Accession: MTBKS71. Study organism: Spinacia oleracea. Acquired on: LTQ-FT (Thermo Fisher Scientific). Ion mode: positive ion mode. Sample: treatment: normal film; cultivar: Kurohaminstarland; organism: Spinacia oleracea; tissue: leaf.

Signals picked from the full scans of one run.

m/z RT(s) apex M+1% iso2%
470.358 2336 8.5e3 - -
614.260 2338 1.5e4 - -
552.835 2338 1.4e4 - -
551.855 2338 1.2e4 - -
425.263 2338 1.1e4 - -
502.578 2338 9.0e3 - -
253.086 2340 8.5e3 - -
809.397 2341 1.7e4 - -
614.247 2343 1.6e4 - -
552.824 2343 1.3e4 - -
789.745 2343 1.2e4 - -
394.876 2343 1.1e4 - -
502.569 2343 1.0e4 - -
1105.626 2343 9.2e3 - -
460.687 2343 8.2e3 - -
425.251 2343 8.0e3 - -
308.001 2345 1.4e4 - -
696.418 2350 3.0e4 36 -
517.338 2350 1.3e4 24 -
378.030 2352 7.8e3 - -
308.001 2354 1.6e4 17 -
541.616 2354 1.3e4 - -
394.881 2354 1.0e4 - -
460.690 2354 9.1e3 - -
691.054 2356 1.5e4 - -
552.850 2357 1.2e4 - -
614.278 2357 1.2e4 - -
1050.316 2359 1.4e4 - -
812.418 2363 7.6e3 - -
308.001 2365 1.4e4 - -
1399.083 2366 1.1e4 - -
236.184 2368 2.4e4 8 -
811.920 2370 3.2e4 - -
1049.814 2370 3.0e4 - -
1050.065 2370 2.3e4 - -
691.020 2370 8.3e3 - -
468.309 2370 8.0e3 - -
1399.749 2372 1.1e4 - -
614.241 2372 8.6e3 - -
460.701 2373 9.7e3 - -
425.263 2373 8.6e3 - -
1049.313 2375 1.3e4 - -
834.542 2375 1.1e4 - -
1049.564 2377 2.2e4 50 -
1399.416 2377 1.5e4 - -
381.036 2377 1.1e4 - -
789.778 2377 1.1e4 - -
921.398 2377 1.0e4 - -
394.895 2377 9.3e3 - -
691.045 2382 1.8e4 - -
614.264 2382 1.8e4 - -
552.839 2382 1.6e4 - -
502.582 2382 1.3e4 - -
1105.655 2382 1.1e4 - -
460.705 2382 7.7e3 - -
1126.603 2384 2.0e4 67 28
789.761 2384 1.4e4 - -
394.890 2384 1.2e4 - -
425.265 2384 9.9e3 - -
1103.323 2386 3.2e4 - -
259.162 2386 1.4e4 - -
921.362 2386 1.1e4 - -
1035.646 2386 8.3e3 - -
172.778 2386 8.2e3 - -
610.213 2386 8.0e3 42 -
614.252 2387 1.9e4 - -
691.031 2387 1.9e4 - -
995.611 2387 1.6e4 - -
552.827 2387 1.5e4 - -
394.881 2387 1.4e4 - -
502.573 2387 1.2e4 - -
460.693 2387 1.2e4 - -
425.256 2387 1.2e4 - -
1102.322 2389 2.4e4 - -
1469.428 2389 1.9e4 246 -
541.617 2389 9.8e3 - -
614.232 2390 1.8e4 - -
394.865 2390 1.2e4 - -
1220.775 2390 7.6e3 - -
378.030 2390 7.6e3 - -
691.008 2392 1.8e4 - -
1471.434 2392 1.1e4 - -
425.241 2392 1.0e4 - -
460.677 2392 8.5e3 - -
350.117 2394 2.6e4 - -
614.244 2395 1.4e4 - -
552.818 2395 1.1e4 - -
308.001 2397 1.7e4 - -
394.874 2397 9.0e3 - -
425.246 2397 8.8e3 - -
541.282 2399 2.5e4 - -
394.883 2399 8.7e3 - -
655.372 2399 7.8e3 39 -
637.381 2401 2.5e4 40 -
493.338 2401 1.3e4 - -
1263.667 2401 1.0e4 59 -
425.267 2401 9.9e3 - -
440.278 2403 2.1e4 - -
789.770 2403 1.3e4 - -
368.565 2403 7.7e3 - -
740.524 2405 9.0e3 - -
614.270 2407 1.6e4 - -
552.843 2407 1.4e4 - -
502.586 2407 1.1e4 - -
921.389 2407 9.9e3 - -
460.705 2407 9.2e3 - -
691.047 2409 1.7e4 - -
236.183 2409 1.2e4 - -
394.891 2409 1.0e4 - -
452.278 2409 9.1e3 - -
381.036 2410 1.2e4 - -
607.267 2412 8.4e3 45 -
382.030 2412 7.7e3 - -
614.289 2414 1.1e4 - -
1105.692 2414 8.7e3 - -
378.030 2419 8.2e3 - -
308.001 2421 1.5e4 19 -
439.358 2423 1.8e4 35 -
614.280 2423 1.7e4 - -
552.853 2423 1.5e4 - -
789.782 2423 1.4e4 - -
394.896 2423 1.2e4 - -
502.594 2423 1.1e4 - -
425.272 2423 1.1e4 - -
921.411 2423 9.3e3 - -
691.067 2424 1.6e4 - -
425.278 2424 9.3e3 - -
614.262 2426 1.8e4 - -
502.579 2426 1.1e4 - -
921.377 2426 1.1e4 - -
425.262 2426 1.0e4 - -
460.700 2426 9.7e3 - -
350.117 2428 2.2e4 - -
691.039 2428 1.7e4 - -
308.001 2428 1.4e4 - -
789.761 2428 1.4e4 - -
478.284 2430 2.8e4 25 8
1270.690 2430 2.3e4 78 33
552.842 2430 1.4e4 - -
159.433 2430 1.3e4 - -
239.146 2431 2.2e4 - -
1220.777 2431 1.9e4 76 -
1105.657 2431 1.1e4 - -
614.248 2433 1.1e4 - -
1049.061 2433 8.1e3 131 -
425.257 2433 7.6e3 - -
394.874 2435 9.3e3 - -
1141.661 2435 8.9e3 - -
425.268 2436 9.5e3 - -
541.282 2438 2.0e4 - -
236.184 2440 2.5e4 - -
1159.662 2440 2.4e4 167 -
992.609 2440 1.2e4 44 -
789.749 2440 1.1e4 - -
552.826 2440 1.0e4 - -
691.075 2442 1.4e4 - -
614.287 2442 1.2e4 - -
502.603 2442 8.1e3 - -
1123.599 2444 2.7e4 66 29
353.269 2444 2.6e4 25 -
1046.666 2444 2.0e4 62 -
614.273 2444 1.9e4 - -
552.848 2444 1.6e4 - -
789.771 2444 1.4e4 - -
1029.640 2444 1.4e4 - -
394.894 2444 1.1e4 - -
705.408 2444 1.1e4 - -
425.272 2444 1.1e4 - -
1067.574 2444 1.0e4 128 -
460.711 2444 1.0e4 - -
553.279 2444 9.5e3 - -
368.568 2444 8.6e3 - -
537.304 2444 8.4e3 - -
541.282 2445 2.7e4 - -
599.411 2445 1.4e4 50 -
864.434 2445 1.0e4 64 -
691.059 2447 1.9e4 - -
789.781 2447 1.3e4 - -
378.030 2447 8.0e3 - -
1105.671 2453 1.0e4 - -
502.588 2453 8.5e3 - -
789.758 2455 1.1e4 - -
236.184 2457 2.2e4 - -
493.338 2457 1.5e4 - -
637.381 2457 1.0e4 - -
552.851 2458 1.5e4 - -
394.897 2458 1.0e4 - -
760.514 2462 2.3e4 - -
693.451 2462 1.2e4 44 -
691.088 2462 9.2e3 - -
552.874 2462 8.4e3 - -
425.278 2466 8.9e3 - -
502.600 2466 8.5e3 - -
394.902 2466 7.9e3 - -
308.001 2468 1.6e4 - -
681.407 2470 9.1e3 36 -
614.248 2474 1.6e4 - -
394.877 2474 9.6e3 - -
171.776 2474 8.8e3 - -
1069.078 2474 8.8e3 - -
